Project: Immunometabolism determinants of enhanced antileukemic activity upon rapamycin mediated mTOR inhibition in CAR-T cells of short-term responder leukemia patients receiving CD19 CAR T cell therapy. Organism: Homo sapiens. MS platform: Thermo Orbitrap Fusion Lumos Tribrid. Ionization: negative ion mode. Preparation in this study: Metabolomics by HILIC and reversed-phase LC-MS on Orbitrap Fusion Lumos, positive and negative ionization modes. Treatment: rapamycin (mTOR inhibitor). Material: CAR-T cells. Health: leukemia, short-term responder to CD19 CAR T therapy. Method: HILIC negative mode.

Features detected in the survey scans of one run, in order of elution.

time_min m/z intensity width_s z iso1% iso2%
0.06 156.9909 4.9e5 4 - - -
0.06 417.3222 4.6e5 1 1 28 -
0.06 153.8687 3.8e5 1 - - -
0.06 305.0819 3.1e5 1 - - -
0.06 280.9787 2.9e5 1 - - -
0.06 151.0708 2.8e5 8 - - -
0.06 135.8948 2.8e5 1 - - -
0.06 213.0557 2.6e5 1 - - -
0.06 194.9887 2.2e5 2 - - -
0.06 265.9469 2.2e5 1 - - -
0.06 362.9818 1.8e5 1 - - -
0.06 170.8333 1.8e5 3 - - -
0.06 113.9939 1.7e5 2 - - -
0.06 341.2228 1.6e5 2 - - -
0.06 208.9346 1.4e5 2 - - -
0.06 389.2911 1.4e5 2 - - -
0.06 198.9756 1.3e5 1 - - -
0.06 313.1917 1.3e5 2 - - -
0.06 132.9003 1.2e5 1 - - -
0.06 168.8362 1.2e5 1 - - -
0.06 128.0354 1.2e5 9 - - -
0.06 130.9574 1.1e5 4 - - -
0.06 172.8306 1.0e5 2 - - -
0.06 213.8798 1.0e5 16 - - -
0.06 137.8919 9.5e4 4 - - -
0.06 210.9315 9.4e4 6 - - -
0.06 381.1134 9.3e4 2 - - -
0.06 215.0514 9.3e4 4 - - -
0.06 130.9518 8.8e4 2 - - -
0.06 177.9036 8.6e4 13 - - -
0.06 282.9757 8.3e4 2 - - -
0.06 124.0074 7.9e4 2 - - -
0.06 132.9675 6.8e4 3 - - -
0.07 269.2486 3.3e5 7 1 20 -
0.07 115.0765 2.8e5 4 - - -
0.07 369.9974 2.5e5 10 1 22 -
0.07 387.0262 2.4e5 2 - - -
0.07 319.0946 1.7e5 2 - - -
0.07 241.2173 1.6e5 4 - - -
0.07 174.8872 1.6e5 8 - - -
0.07 447.2707 1.6e5 3 - - -
0.07 157.1235 1.6e5 8 - - -
0.07 143.1077 1.4e5 7 - - -
0.07 129.0922 1.2e5 5 - - -
0.07 197.9632 1.2e5 4 - - -
0.07 322.0690 1.1e5 2 - - -
0.07 327.9870 9.0e4 8 - - -
0.07 199.1704 9.0e4 7 - - -
0.07 154.9962 8.5e4 7 - - -
0.07 159.9863 8.3e4 4 - - -
0.07 283.2458 8.2e4 8 - - -
0.07 124.1219 7.4e4 22 - - -
0.07 171.1391 7.4e4 7 - - -
0.07 309.2051 7.1e4 3 - - -
0.07 173.0527 7.0e4 3 - - -
0.07 170.0071 6.8e4 7 - - -
0.07 283.2495 6.8e4 7 - - -
0.07 320.9972 6.5e4 2 - - -
0.07 239.9058 6.1e4 12 - - -
0.07 165.0750 6.0e4 6 - - -
0.07 213.1860 5.7e4 13 - - -
0.07 171.0275 5.3e4 20 - - -
0.07 260.9967 5.1e4 30 - - -
0.07 258.9131 4.9e4 6 - - -
0.07 185.1547 4.7e4 8 - - -
0.07 77.0546 4.7e4 18 - - -
0.07 171.9864 4.6e4 3 - - -
0.07 351.2518 4.5e4 2 - - -
0.07 115.0037 5.1e5 17 1 9 -
0.07 178.9727 4.3e5 12 - - -
0.07 72.9931 3.7e5 68 - - -
0.07 194.9059 3.1e5 11 - - -
0.07 243.9167 2.0e5 8 - - -
0.07 379.2521 1.8e5 7 - - -
0.07 260.9758 1.4e5 8 - - -
0.07 351.2207 1.3e5 5 - - -
0.07 282.9578 1.2e5 4 - - -
0.07 419.2393 1.1e5 3 - - -
0.07 157.0119 1.0e5 4 - - -
0.07 198.9317 9.9e4 10 - - -
0.07 157.9708 9.8e4 6 - - -
0.07 283.2826 8.1e4 7 - - -
0.07 378.1537 7.9e4 53 - - -
0.07 297.2799 5.3e4 55 - - -
0.07 204.9245 4.6e4 7 - - -
0.08 141.0237 1.1e5 10 - - -
0.08 236.9529 6.2e4 5 - - -
0.08 116.9361 5.7e4 8 - - -
0.08 283.2791 4.9e4 7 - - -
0.09 116.9238 1.1e5 10 - - -
0.09 240.9697 1.1e5 17 - - -
0.09 288.0095 7.3e4 5 - - -
0.09 202.0263 7.0e4 9 - - -
0.10 161.9136 3.5e5 13 - - -
0.10 201.0255 2.4e5 13 - - -
0.10 174.9470 2.1e5 13 - - -
0.10 257.9473 2.0e5 43 - - -
0.10 372.9721 1.7e5 50 1 21 -
0.10 299.0061 1.5e5 10 - - -
0.10 116.9249 1.4e5 2 - - -
